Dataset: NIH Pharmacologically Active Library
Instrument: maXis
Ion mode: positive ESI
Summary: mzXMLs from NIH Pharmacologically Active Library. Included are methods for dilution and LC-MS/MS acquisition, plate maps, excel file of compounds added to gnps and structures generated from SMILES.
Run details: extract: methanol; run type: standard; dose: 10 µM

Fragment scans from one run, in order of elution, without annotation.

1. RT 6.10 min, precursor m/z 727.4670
727.4602 = 1.00, 215.0906 = 0.10, 723.9546 = 0.06, 345.1270 = 0.06, 618.6841 = 0.06, 331.1680 = 0.06, 114.0538 = 0.06, 537.3942 = 0.06, 149.0665 = 0.06, 186.1023 = 0.06

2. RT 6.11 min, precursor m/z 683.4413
683.4327 = 1.00, 597.3243 = 0.23, 199.0927 = 0.11, 599.3225 = 0.10, 89.1157 = 0.09, 227.1261 = 0.07, 502.3199 = 0.07, 389.1592 = 0.07, 419.2205 = 0.07, 278.1426 = 0.06

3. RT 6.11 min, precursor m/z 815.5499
537.3928 = 1.00, 538.3998 = 0.30, 539.3989 = 0.10, 301.1390 = 0.04

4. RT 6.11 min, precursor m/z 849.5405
537.3986 = 1.00, 807.9997 = 0.48, 538.3981 = 0.26, 538.4211 = 0.24, 781.5444 = 0.20, 268.8313 = 0.20, 337.1096 = 0.20, 385.1724 = 0.19, 550.8066 = 0.19, 782.5263 = 0.18

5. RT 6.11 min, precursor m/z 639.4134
639.4119 = 1.00, 199.0953 = 0.23, 171.0671 = 0.22, 553.2973 = 0.18, 362.1880 = 0.16, 375.1989 = 0.15, 144.9569 = 0.15, 251.0813 = 0.14, 502.9491 = 0.13, 331.1576 = 0.13

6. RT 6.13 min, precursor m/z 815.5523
537.3931 = 1.00, 538.3959 = 0.34, 539.3949 = 0.10, 301.1397 = 0.06

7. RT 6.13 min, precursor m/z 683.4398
683.4327 = 1.00, 597.3066 = 0.11, 597.3367 = 0.09, 566.2726 = 0.05, 331.1790 = 0.05, 573.4232 = 0.04, 519.9269 = 0.04, 680.4751 = 0.04, 230.1130 = 0.04, 681.4964 = 0.04

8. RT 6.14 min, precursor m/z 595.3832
595.3744 = 1.00, 509.2658 = 0.20, 230.1084 = 0.15, 462.3963 = 0.15, 403.1746 = 0.14, 545.8895 = 0.12, 385.1733 = 0.12, 200.1061 = 0.11, 302.9611 = 0.11, 186.0833 = 0.11

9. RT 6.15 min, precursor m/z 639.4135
639.4047 = 1.00, 553.2961 = 0.13, 171.0712 = 0.07, 391.1971 = 0.06, 156.0801 = 0.06, 186.0797 = 0.05, 495.6774 = 0.05, 624.6838 = 0.05, 258.1411 = 0.05, 218.0694 = 0.04

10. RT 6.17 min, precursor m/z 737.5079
737.4981 = 1.00, 677.0715 = 0.28, 545.9127 = 0.24, 673.3270 = 0.24, 384.8443 = 0.22, 219.9309 = 0.21, 301.1450 = 0.21, 537.3956 = 0.21, 644.1849 = 0.19, 450.8028 = 0.19

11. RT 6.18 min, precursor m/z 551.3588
551.3510 = 1.00, 465.2430 = 0.16, 188.0724 = 0.11, 466.2458 = 0.09, 477.1493 = 0.07, 216.1005 = 0.07, 199.0909 = 0.06, 171.0618 = 0.06, 444.3518 = 0.06, 243.9762 = 0.05

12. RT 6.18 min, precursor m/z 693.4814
693.4771 = 1.00, 537.3708 = 0.21, 214.1923 = 0.11, 313.1542 = 0.11, 330.8424 = 0.10, 247.1293 = 0.10, 198.9646 = 0.10, 301.1607 = 0.10, 234.9949 = 0.09, 146.9574 = 0.09

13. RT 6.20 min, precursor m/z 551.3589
551.3507 = 1.00, 465.2438 = 0.10, 303.1385 = 0.07, 199.0915 = 0.06, 370.9737 = 0.06, 172.0646 = 0.06, 155.0697 = 0.05, 127.0378 = 0.05, 146.9309 = 0.05, 139.0701 = 0.05

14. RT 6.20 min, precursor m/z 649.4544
649.4460 = 1.00, 385.1701 = 0.09, 438.1933 = 0.07, 133.9819 = 0.07, 538.4512 = 0.07, 221.0007 = 0.07, 544.1841 = 0.07, 255.9807 = 0.06, 403.1826 = 0.06, 605.4188 = 0.06

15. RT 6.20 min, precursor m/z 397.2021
135.0791 = 1.00, 107.1059 = 0.42, 133.1056 = 0.39, 105.0866 = 0.38, 235.9968 = 0.36, 156.0950 = 0.35, 117.0685 = 0.34, 135.0438 = 0.34, 137.0938 = 0.33, 234.9958 = 0.32

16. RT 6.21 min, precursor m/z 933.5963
537.3914 = 1.00, 538.3908 = 0.57, 419.1814 = 0.26, 420.1799 = 0.11, 539.3970 = 0.11, 394.8929 = 0.08, 285.1066 = 0.08, 528.8600 = 0.07, 353.8859 = 0.07, 487.8123 = 0.07

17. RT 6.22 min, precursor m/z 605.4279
605.4206 = 1.00, 537.3911 = 0.08, 218.1224 = 0.07, 437.1317 = 0.06, 541.2214 = 0.06, 401.1471 = 0.05, 539.0104 = 0.05, 439.2524 = 0.05, 440.2249 = 0.05, 464.4488 = 0.05

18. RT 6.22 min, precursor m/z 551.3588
551.3516 = 1.00, 530.7615 = 0.13, 188.0625 = 0.12, 140.0836 = 0.12, 127.0294 = 0.11, 416.1948 = 0.11, 174.0923 = 0.10, 357.3579 = 0.10, 141.0512 = 0.10, 178.1627 = 0.10

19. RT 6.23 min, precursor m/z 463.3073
463.3009 = 1.00, 377.1991 = 0.20, 378.1927 = 0.12, 369.3617 = 0.07, 323.1764 = 0.07, 180.9471 = 0.07, 443.1865 = 0.07, 185.1099 = 0.07, 220.7730 = 0.07, 127.0339 = 0.06

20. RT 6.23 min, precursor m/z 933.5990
537.3919 = 1.00, 419.1863 = 0.29, 538.4017 = 0.21, 418.2926 = 0.13, 418.3578 = 0.12, 536.3290 = 0.12, 561.1879 = 0.11, 530.6240 = 0.11, 539.4149 = 0.10, 574.3245 = 0.10

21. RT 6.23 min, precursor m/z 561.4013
561.3964 = 1.00, 524.1107 = 0.07, 393.1874 = 0.07, 438.6978 = 0.06, 512.0287 = 0.05, 482.9189 = 0.05, 495.2478 = 0.05, 184.1093 = 0.05, 408.4271 = 0.05, 190.9558 = 0.05

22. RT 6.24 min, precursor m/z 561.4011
561.3956 = 1.00, 266.9257 = 0.04, 531.5140 = 0.04, 527.7396 = 0.04, 220.0137 = 0.04, 511.3581 = 0.04, 527.8128 = 0.04, 544.7836 = 0.03, 546.9553 = 0.03, 430.4949 = 0.03

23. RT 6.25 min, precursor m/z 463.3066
463.3010 = 1.00, 227.1112 = 0.16, 127.0407 = 0.12, 267.9119 = 0.10, 404.1786 = 0.10, 213.0464 = 0.10, 295.0764 = 0.10, 377.1899 = 0.10, 121.8850 = 0.10, 187.0975 = 0.10

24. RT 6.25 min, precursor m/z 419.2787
419.2758 = 1.00, 171.0646 = 0.13, 262.1476 = 0.13, 364.3070 = 0.11, 293.1380 = 0.10, 328.1547 = 0.10, 350.1779 = 0.10, 247.1265 = 0.10, 416.2761 = 0.09, 155.0574 = 0.09

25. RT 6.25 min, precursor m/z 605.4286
605.4248 = 1.00, 537.3821 = 0.35, 538.3953 = 0.33, 538.4377 = 0.33, 351.1544 = 0.29, 316.2192 = 0.28, 259.2041 = 0.27, 170.1079 = 0.26, 224.0054 = 0.25, 403.6626 = 0.24

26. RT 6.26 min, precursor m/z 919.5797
537.3853 = 1.00, 405.1691 = 0.83, 789.9852 = 0.48, 406.1638 = 0.32, 677.9609 = 0.26, 539.3894 = 0.24, 620.2102 = 0.20, 356.9330 = 0.19, 540.3839 = 0.18, 255.0900 = 0.18

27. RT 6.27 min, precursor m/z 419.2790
333.1928 = 1.00, 127.0430 = 0.98, 261.9092 = 0.92, 264.0459 = 0.77, 301.9332 = 0.77, 346.8710 = 0.75, 142.0600 = 0.73, 416.2802 = 0.73, 294.1316 = 0.71, 186.0997 = 0.65

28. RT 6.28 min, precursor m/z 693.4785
537.3885 = 1.00, 485.0823 = 0.82, 516.1447 = 0.80, 192.8612 = 0.78, 564.7016 = 0.72, 469.0759 = 0.66, 173.0723 = 0.63, 240.9207 = 0.63, 396.0887 = 0.62, 309.0717 = 0.57

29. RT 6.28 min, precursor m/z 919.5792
537.3885 = 1.00, 789.9955 = 1.00, 385.1643 = 0.92, 677.9733 = 0.92, 405.1632 = 0.62, 407.3701 = 0.62, 790.0831 = 0.58, 538.4043 = 0.57, 871.9618 = 0.56, 345.2159 = 0.54

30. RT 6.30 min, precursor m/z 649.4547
649.4515 = 1.00, 434.4096 = 0.18, 201.0051 = 0.16, 632.3575 = 0.16, 178.9497 = 0.15, 282.1031 = 0.15, 537.3930 = 0.15, 254.0035 = 0.15, 276.1410 = 0.14, 292.1156 = 0.14

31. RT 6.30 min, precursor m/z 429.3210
429.3152 = 1.00, 103.8598 = 0.11, 164.9273 = 0.11, 329.1825 = 0.10, 363.1372 = 0.10, 198.1287 = 0.10, 223.1330 = 0.10, 283.1872 = 0.10, 239.1256 = 0.09, 172.9882 = 0.09

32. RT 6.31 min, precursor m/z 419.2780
419.2802 = 1.00, 243.1590 = 0.60, 228.9110 = 0.59, 259.1235 = 0.48, 354.1739 = 0.42, 334.8437 = 0.41, 416.3200 = 0.40, 211.8624 = 0.37, 293.1276 = 0.36, 82.0394 = 0.35

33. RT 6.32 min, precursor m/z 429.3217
429.3175 = 1.00, 426.2019 = 0.12, 221.0894 = 0.12, 246.9728 = 0.11, 339.6833 = 0.10, 130.9421 = 0.10, 101.9518 = 0.10, 140.1589 = 0.10, 186.0886 = 0.09, 324.3256 = 0.09

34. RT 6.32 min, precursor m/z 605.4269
605.4212 = 1.00, 284.9216 = 0.12, 365.1465 = 0.11, 420.2974 = 0.11, 301.1378 = 0.10, 301.2104 = 0.10, 314.6599 = 0.10, 392.9215 = 0.10, 484.4154 = 0.10, 535.7892 = 0.10

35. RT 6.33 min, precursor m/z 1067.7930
553.3744 = 1.00, 554.3788 = 0.77, 555.3530 = 0.50, 263.1989 = 0.41, 538.5986 = 0.35, 315.1917 = 0.34, 269.1215 = 0.32, 510.8849 = 0.30, 313.1731 = 0.28, 331.1573 = 0.28

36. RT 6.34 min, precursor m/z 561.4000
561.3940 = 1.00, 185.1182 = 0.11, 234.1996 = 0.11, 443.6562 = 0.11, 503.0879 = 0.11, 158.9504 = 0.09, 405.1998 = 0.08, 220.9300 = 0.08, 329.2374 = 0.08, 441.3701 = 0.08

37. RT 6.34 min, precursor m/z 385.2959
385.2949 = 1.00, 148.1108 = 0.22, 129.9988 = 0.22, 113.9626 = 0.20, 107.0814 = 0.19, 199.1305 = 0.19, 267.1632 = 0.19, 336.9711 = 0.18, 214.9448 = 0.18, 168.8849 = 0.17

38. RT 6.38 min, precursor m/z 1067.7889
553.3759 = 1.00, 554.3801 = 0.61, 313.1732 = 0.46, 263.1989 = 0.33, 315.1720 = 0.33, 537.3875 = 0.26, 555.3596 = 0.24, 251.0054 = 0.19, 552.4189 = 0.19, 291.1708 = 0.18

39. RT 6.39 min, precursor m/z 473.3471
473.3412 = 1.00, 277.1542 = 0.13, 160.1092 = 0.10, 322.9294 = 0.10, 157.0941 = 0.09, 199.1534 = 0.09, 231.1693 = 0.09, 414.2843 = 0.09, 115.0764 = 0.08, 173.1324 = 0.08

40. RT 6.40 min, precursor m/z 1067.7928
553.3683 = 1.00, 313.1837 = 0.40, 554.3734 = 0.31, 537.3987 = 0.19, 537.3654 = 0.18, 538.3940 = 0.17, 233.0402 = 0.16, 555.3878 = 0.15, 361.1718 = 0.15, 420.6567 = 0.15

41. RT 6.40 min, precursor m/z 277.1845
149.0211 = 1.00, 99.9859 = 0.39, 251.1506 = 0.37, 110.9736 = 0.31, 186.1158 = 0.28, 193.8934 = 0.28, 225.0700 = 0.27, 199.1499 = 0.26, 234.9919 = 0.26, 178.9126 = 0.24

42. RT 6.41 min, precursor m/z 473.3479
158.1033 = 1.00, 263.2089 = 0.92, 157.0964 = 0.90, 409.1596 = 0.83, 248.9225 = 0.81, 107.0849 = 0.80, 326.2502 = 0.78, 267.1891 = 0.73, 234.9908 = 0.71, 253.1937 = 0.71

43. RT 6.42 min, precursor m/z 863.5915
349.1771 = 1.00, 537.3956 = 0.50, 538.4039 = 0.28, 221.1074 = 0.12, 208.9986 = 0.11, 619.1795 = 0.11, 349.1135 = 0.10, 498.5622 = 0.10, 172.7896 = 0.10, 216.8339 = 0.10

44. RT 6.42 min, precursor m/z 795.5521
795.5416 = 1.00, 403.1869 = 0.43, 450.7819 = 0.37, 534.3791 = 0.29, 647.3161 = 0.28, 375.1913 = 0.27, 366.2051 = 0.27, 385.1608 = 0.25, 279.1960 = 0.23, 285.1102 = 0.23

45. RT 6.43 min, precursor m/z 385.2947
385.2924 = 1.00, 150.0719 = 0.23, 131.0015 = 0.22, 124.0235 = 0.20, 163.1483 = 0.19, 180.9792 = 0.18, 116.0243 = 0.18, 128.9796 = 0.18, 144.9571 = 0.17, 228.0991 = 0.17

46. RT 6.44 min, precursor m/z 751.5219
751.5154 = 1.00, 349.1581 = 0.10, 312.0460 = 0.10, 324.0823 = 0.09, 203.0025 = 0.08, 537.3974 = 0.08, 607.9537 = 0.08, 508.8002 = 0.08, 537.4557 = 0.08, 502.0659 = 0.07

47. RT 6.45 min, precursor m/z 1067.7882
553.3811 = 1.00, 537.3942 = 0.65, 313.1841 = 0.44, 554.3794 = 0.36, 538.3932 = 0.30, 555.3779 = 0.28, 677.6935 = 0.19, 315.1649 = 0.18, 552.3962 = 0.18, 837.9816 = 0.17

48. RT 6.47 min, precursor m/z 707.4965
707.4915 = 1.00, 273.9269 = 0.07, 604.3479 = 0.06, 537.3876 = 0.06, 194.1100 = 0.06, 616.3543 = 0.05, 263.2415 = 0.05, 375.8205 = 0.05, 371.8413 = 0.05, 587.3824 = 0.05

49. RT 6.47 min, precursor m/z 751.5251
751.5239 = 1.00, 220.0199 = 0.13, 291.2293 = 0.12, 599.3549 = 0.11, 537.3942 = 0.11, 465.1704 = 0.10, 482.2901 = 0.10, 537.3075 = 0.10, 555.2073 = 0.10, 661.8245 = 0.10

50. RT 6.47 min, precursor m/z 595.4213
309.2033 = 1.00, 310.2072 = 0.45, 198.9707 = 0.10, 385.1711 = 0.08, 311.2177 = 0.07, 221.1576 = 0.06, 403.1819 = 0.06, 396.9055 = 0.06, 328.0145 = 0.05, 244.2006 = 0.05

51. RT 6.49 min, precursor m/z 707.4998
707.4935 = 1.00, 255.9110 = 0.10, 537.3965 = 0.09, 301.2559 = 0.07, 332.1294 = 0.06, 315.1479 = 0.06, 527.2829 = 0.05, 534.6852 = 0.05, 258.1319 = 0.05, 182.9447 = 0.05

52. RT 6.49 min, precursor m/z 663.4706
663.4634 = 1.00, 653.0820 = 0.04, 309.2189 = 0.04, 259.9450 = 0.04, 458.4124 = 0.03, 486.0957 = 0.03, 497.1326 = 0.03, 536.7445 = 0.03, 481.2583 = 0.03, 410.3324 = 0.03

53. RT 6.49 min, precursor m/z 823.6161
537.3947 = 1.00, 538.4005 = 0.41, 539.3983 = 0.13, 190.0851 = 0.09, 471.5279 = 0.08, 311.2592 = 0.08, 538.8077 = 0.08, 411.7851 = 0.08, 165.1323 = 0.07, 489.8593 = 0.07

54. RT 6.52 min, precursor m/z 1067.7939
553.3686 = 1.00, 313.1748 = 0.28, 554.3782 = 0.25, 418.8788 = 0.25, 552.4060 = 0.23, 537.4023 = 0.22, 555.3665 = 0.21, 538.4000 = 0.20, 551.3964 = 0.20, 249.0166 = 0.18

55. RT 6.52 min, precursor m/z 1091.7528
577.3305 = 1.00, 579.3331 = 0.74, 409.1492 = 0.43, 578.3332 = 0.28, 580.3372 = 0.22, 242.9569 = 0.16, 240.9618 = 0.14, 581.3334 = 0.13, 411.1421 = 0.11, 466.7678 = 0.10

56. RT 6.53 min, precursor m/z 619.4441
619.4389 = 1.00, 240.9590 = 0.14, 437.2442 = 0.06, 577.3328 = 0.05, 242.9576 = 0.04, 188.9616 = 0.04, 409.1359 = 0.03, 403.1790 = 0.03, 617.3088 = 0.02, 578.3402 = 0.02

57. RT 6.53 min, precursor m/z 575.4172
575.4102 = 1.00, 240.9557 = 0.10, 409.1476 = 0.07, 242.9520 = 0.06, 517.0538 = 0.06, 133.0850 = 0.06, 393.1936 = 0.06, 295.6852 = 0.05, 200.9941 = 0.05, 293.0183 = 0.05

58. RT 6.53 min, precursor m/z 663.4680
663.4638 = 1.00, 171.8464 = 0.34, 218.9846 = 0.34, 220.0816 = 0.33, 495.2677 = 0.31, 242.9546 = 0.27, 109.0635 = 0.26, 496.2362 = 0.26, 607.3159 = 0.26, 660.3345 = 0.26

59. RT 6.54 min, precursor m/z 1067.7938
553.3790 = 1.00, 551.4006 = 0.26, 554.3845 = 0.26, 556.3702 = 0.22, 537.3900 = 0.19, 197.1720 = 0.17, 313.1795 = 0.17, 249.1581 = 0.16, 314.1732 = 0.16, 843.6838 = 0.16

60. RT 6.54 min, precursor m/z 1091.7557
577.3309 = 1.00, 579.3316 = 0.54, 578.3401 = 0.36, 409.1481 = 0.34, 411.1425 = 0.30, 240.9612 = 0.27, 410.1438 = 0.09, 537.3849 = 0.09, 410.6506 = 0.08, 542.3845 = 0.07

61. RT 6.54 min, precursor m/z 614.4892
240.9591 = 1.00, 577.3256 = 0.63, 409.1335 = 0.59, 216.9850 = 0.55, 204.9896 = 0.53, 133.0891 = 0.52, 162.9704 = 0.52, 435.6682 = 0.50, 181.0435 = 0.47, 180.9444 = 0.46

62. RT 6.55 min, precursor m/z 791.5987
450.2881 = 1.00, 534.3846 = 0.72, 534.8825 = 0.70, 535.3859 = 0.67, 216.9805 = 0.66, 450.8047 = 0.55, 731.3937 = 0.52, 563.2032 = 0.36, 451.2976 = 0.28, 198.9620 = 0.27

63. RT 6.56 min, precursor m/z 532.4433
143.0169 = 1.00, 403.1794 = 0.65, 216.9817 = 0.63, 145.0174 = 0.36, 385.1642 = 0.35, 133.0347 = 0.31, 234.9956 = 0.31, 161.0253 = 0.28, 97.1035 = 0.23, 104.9987 = 0.22

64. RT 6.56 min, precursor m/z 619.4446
619.4362 = 1.00, 577.3218 = 0.71, 240.9569 = 0.66, 579.3363 = 0.54, 411.1371 = 0.41, 537.3907 = 0.34, 409.1384 = 0.33, 152.1911 = 0.27, 153.0148 = 0.26, 218.8760 = 0.26

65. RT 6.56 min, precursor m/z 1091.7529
577.3336 = 1.00, 579.3376 = 0.56, 578.3367 = 0.52, 240.9603 = 0.45, 409.1465 = 0.31, 411.1411 = 0.24, 580.3342 = 0.22, 412.1428 = 0.18, 242.9649 = 0.13, 293.3460 = 0.12

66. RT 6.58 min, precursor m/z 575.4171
575.4123 = 1.00, 240.9512 = 0.17, 338.2293 = 0.13, 287.1743 = 0.12, 411.1554 = 0.10, 386.8193 = 0.09, 362.4066 = 0.08, 241.9693 = 0.08, 412.1407 = 0.08, 202.9914 = 0.08

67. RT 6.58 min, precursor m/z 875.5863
537.3910 = 1.00, 361.1763 = 0.77, 538.3956 = 0.41, 189.1284 = 0.30, 539.4010 = 0.26, 362.1839 = 0.26, 133.0645 = 0.19, 365.1284 = 0.16, 599.3624 = 0.15, 117.0493 = 0.12

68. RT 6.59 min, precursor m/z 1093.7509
577.3340 = 1.00, 579.3299 = 0.70, 578.3373 = 0.62, 240.9597 = 0.35, 580.3293 = 0.29, 409.1474 = 0.27, 411.1444 = 0.25, 537.3881 = 0.16, 242.9516 = 0.15, 168.9319 = 0.10

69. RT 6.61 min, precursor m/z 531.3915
216.9799 = 1.00, 104.9966 = 0.91, 403.1803 = 0.78, 234.9968 = 0.67, 385.1644 = 0.58, 143.0167 = 0.58, 487.5311 = 0.45, 161.0247 = 0.43, 364.3258 = 0.40, 306.0557 = 0.39

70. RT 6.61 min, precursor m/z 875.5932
537.3954 = 1.00, 361.1713 = 0.89, 538.3929 = 0.35, 539.3760 = 0.22, 174.9494 = 0.19, 533.2266 = 0.18, 362.1747 = 0.18, 206.9233 = 0.15, 301.9330 = 0.15, 224.0381 = 0.15

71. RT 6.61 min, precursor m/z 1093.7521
577.3300 = 1.00, 579.3312 = 0.82, 578.3362 = 0.73, 240.9611 = 0.58, 409.1387 = 0.55, 580.3288 = 0.36, 411.1475 = 0.25, 242.9571 = 0.20, 581.3334 = 0.20, 410.1374 = 0.13

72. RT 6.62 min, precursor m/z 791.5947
534.8809 = 1.00, 534.3812 = 0.92, 234.9928 = 0.61, 450.2841 = 0.54, 450.7923 = 0.46, 366.2126 = 0.34, 366.6944 = 0.31, 535.3909 = 0.31, 471.7996 = 0.29, 146.8972 = 0.28

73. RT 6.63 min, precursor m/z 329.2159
162.9316 = 1.00, 180.9415 = 0.93, 119.0849 = 0.78, 134.9351 = 0.62, 159.9657 = 0.53, 179.0857 = 0.53, 171.0020 = 0.50, 68.8988 = 0.48, 234.9901 = 0.48, 236.9759 = 0.48

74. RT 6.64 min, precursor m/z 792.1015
534.3830 = 1.00, 534.8811 = 0.88, 216.9825 = 0.63, 450.2953 = 0.62, 366.1945 = 0.61, 450.7943 = 0.51, 535.3956 = 0.49, 451.2858 = 0.47, 403.1801 = 0.44, 537.3689 = 0.37

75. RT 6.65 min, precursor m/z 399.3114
217.1064 = 1.00, 316.3535 = 0.91, 228.2523 = 0.76, 272.1570 = 0.76, 144.9640 = 0.75, 115.0572 = 0.71, 354.7776 = 0.70, 247.9123 = 0.60, 224.1393 = 0.56, 109.1029 = 0.54

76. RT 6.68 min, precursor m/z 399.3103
162.9297 = 1.00, 175.0206 = 0.77, 329.1975 = 0.75, 178.9473 = 0.70, 347.9244 = 0.68, 371.1656 = 0.68, 195.1121 = 0.58, 315.1830 = 0.42, 370.1540 = 0.39, 374.1819 = 0.37

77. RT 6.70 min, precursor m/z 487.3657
404.1385 = 1.00, 174.1264 = 0.94, 162.9703 = 0.90, 204.9839 = 0.90, 265.0980 = 0.76, 180.9283 = 0.74, 408.8496 = 0.74, 227.9457 = 0.72, 265.1693 = 0.68, 256.8860 = 0.66

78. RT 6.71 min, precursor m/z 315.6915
216.9831 = 1.00, 144.9639 = 0.88, 234.9946 = 0.69, 155.0673 = 0.43, 162.9728 = 0.43, 114.8929 = 0.42, 256.1337 = 0.41, 199.1388 = 0.41, 226.1493 = 0.41, 185.1180 = 0.39

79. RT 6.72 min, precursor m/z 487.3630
487.3571 = 1.00, 374.3973 = 0.17, 133.1079 = 0.14, 401.2905 = 0.14, 139.8877 = 0.13, 484.3939 = 0.12, 226.9461 = 0.12, 258.9860 = 0.12, 369.2086 = 0.12, 200.9348 = 0.11

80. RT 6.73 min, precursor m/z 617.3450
240.9594 = 1.00, 409.1442 = 0.47, 577.3283 = 0.44, 216.9888 = 0.34, 242.9572 = 0.30, 234.9797 = 0.28, 144.9664 = 0.28, 411.1447 = 0.26, 578.3366 = 0.26, 288.9169 = 0.24

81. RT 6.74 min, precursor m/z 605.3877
538.3972 = 1.00, 537.3918 = 0.71, 556.3652 = 0.36, 568.3964 = 0.36, 128.9840 = 0.34, 190.9778 = 0.34, 214.9855 = 0.34, 170.9734 = 0.33, 506.7010 = 0.32, 540.3974 = 0.32

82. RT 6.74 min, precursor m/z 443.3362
443.3329 = 1.00, 109.0989 = 0.18, 150.9413 = 0.17, 303.8593 = 0.16, 231.0032 = 0.15, 414.2646 = 0.15, 149.0181 = 0.15, 75.0352 = 0.14, 174.9707 = 0.14, 338.0901 = 0.14

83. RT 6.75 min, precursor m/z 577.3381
240.9616 = 1.00, 577.3341 = 0.72, 59.0733 = 0.51, 411.1471 = 0.50, 227.1713 = 0.35, 123.0701 = 0.34, 211.0206 = 0.34, 202.9885 = 0.33, 333.8072 = 0.33, 575.3973 = 0.32

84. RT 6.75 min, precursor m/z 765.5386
765.5373 = 1.00, 537.3953 = 0.50, 538.3912 = 0.39, 249.1582 = 0.33, 539.3835 = 0.33, 250.1789 = 0.22, 236.9612 = 0.21, 329.1219 = 0.20, 389.1595 = 0.19, 196.9738 = 0.19

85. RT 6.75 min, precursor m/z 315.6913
198.9770 = 1.00, 234.9931 = 0.78, 216.9831 = 0.77, 126.9510 = 0.74, 144.9602 = 0.64, 94.9948 = 0.63, 199.1249 = 0.59, 107.0649 = 0.53, 110.9842 = 0.49, 221.0424 = 0.46

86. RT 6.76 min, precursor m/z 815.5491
537.3853 = 1.00, 538.3945 = 0.22, 225.1509 = 0.22, 572.3757 = 0.22, 264.0557 = 0.21, 539.3528 = 0.19, 733.7186 = 0.19, 784.2126 = 0.19, 813.4922 = 0.18, 724.9195 = 0.16

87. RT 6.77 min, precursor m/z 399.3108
399.3055 = 1.00, 205.1920 = 0.23, 248.2478 = 0.22, 162.9119 = 0.21, 392.8470 = 0.20, 397.2737 = 0.19, 115.0167 = 0.19, 209.1136 = 0.19, 394.9841 = 0.19, 192.0879 = 0.18

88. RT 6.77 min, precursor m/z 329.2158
180.9431 = 1.00, 162.9351 = 0.61, 222.9537 = 0.60, 92.9208 = 0.57, 98.9716 = 0.54, 172.9884 = 0.51, 102.9714 = 0.50, 236.9916 = 0.49, 50.9904 = 0.48, 166.9324 = 0.48

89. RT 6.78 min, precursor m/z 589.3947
589.3873 = 1.00, 544.3700 = 0.29, 481.9091 = 0.26, 587.4008 = 0.24, 264.1461 = 0.21, 304.9251 = 0.21, 403.0588 = 0.20, 442.2986 = 0.20, 186.9695 = 0.18, 471.2076 = 0.18

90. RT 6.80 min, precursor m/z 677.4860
677.4764 = 1.00, 537.3992 = 0.11, 222.9874 = 0.09, 243.1638 = 0.08, 387.1667 = 0.08, 142.0954 = 0.07, 635.3041 = 0.07, 648.4348 = 0.07, 173.0773 = 0.07, 232.9945 = 0.07

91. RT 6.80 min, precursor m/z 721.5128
721.5029 = 1.00, 507.0680 = 0.10, 307.1357 = 0.10, 355.1335 = 0.09, 719.4303 = 0.08, 155.0696 = 0.08, 403.1343 = 0.08, 354.8860 = 0.08, 717.9310 = 0.08, 719.3235 = 0.08

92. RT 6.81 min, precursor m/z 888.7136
374.3018 = 1.00, 537.3924 = 0.33, 375.3063 = 0.19, 375.2598 = 0.14, 116.0305 = 0.09, 107.1038 = 0.08, 416.1049 = 0.08, 377.1673 = 0.08, 535.3976 = 0.08, 570.0009 = 0.07

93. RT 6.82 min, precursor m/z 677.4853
537.3953 = 1.00, 186.9341 = 0.38, 329.0890 = 0.38, 175.0995 = 0.36, 476.5496 = 0.36, 539.4131 = 0.35, 258.9059 = 0.34, 317.1966 = 0.34, 180.9845 = 0.33, 558.7762 = 0.33

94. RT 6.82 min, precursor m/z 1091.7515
577.3312 = 1.00, 579.3296 = 0.58, 409.1454 = 0.37, 578.3274 = 0.30, 240.9590 = 0.23, 411.1429 = 0.16, 242.9581 = 0.11, 581.3291 = 0.11, 580.3322 = 0.10, 412.1554 = 0.09

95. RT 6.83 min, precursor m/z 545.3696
329.1038 = 1.00, 234.9598 = 0.94, 180.9391 = 0.85, 162.9372 = 0.76, 112.9173 = 0.74, 164.9300 = 0.71, 247.0153 = 0.69, 330.1043 = 0.68, 169.0056 = 0.65, 181.0541 = 0.65

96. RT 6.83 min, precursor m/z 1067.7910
553.3666 = 1.00, 537.3883 = 0.59, 556.3760 = 0.37, 554.3727 = 0.35, 555.3666 = 0.28, 338.7158 = 0.27, 555.3140 = 0.25, 556.2821 = 0.25, 216.9158 = 0.23, 314.1836 = 0.23

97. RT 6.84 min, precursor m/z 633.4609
633.4518 = 1.00, 205.9253 = 0.08, 185.0586 = 0.07, 241.9506 = 0.06, 425.0940 = 0.05, 541.9166 = 0.05, 249.9694 = 0.05, 626.0034 = 0.05, 162.9450 = 0.05, 228.9145 = 0.05

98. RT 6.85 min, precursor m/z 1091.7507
577.3300 = 1.00, 579.3331 = 0.58, 578.3367 = 0.36, 409.1431 = 0.28, 580.3345 = 0.20, 411.1425 = 0.19, 240.9579 = 0.17, 242.9527 = 0.07, 578.3978 = 0.06, 410.1463 = 0.06

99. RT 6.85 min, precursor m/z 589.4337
589.4277 = 1.00, 48.9824 = 0.09, 512.3263 = 0.09, 516.3392 = 0.07, 182.9392 = 0.06, 319.1034 = 0.06, 468.5157 = 0.06, 537.3716 = 0.06, 428.0743 = 0.06, 205.0011 = 0.06

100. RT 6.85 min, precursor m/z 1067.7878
553.3674 = 1.00, 551.4094 = 0.46, 555.2656 = 0.46, 554.3700 = 0.42, 143.0190 = 0.32, 313.1740 = 0.32, 537.4018 = 0.27, 324.8282 = 0.26, 538.4028 = 0.26, 537.2377 = 0.22
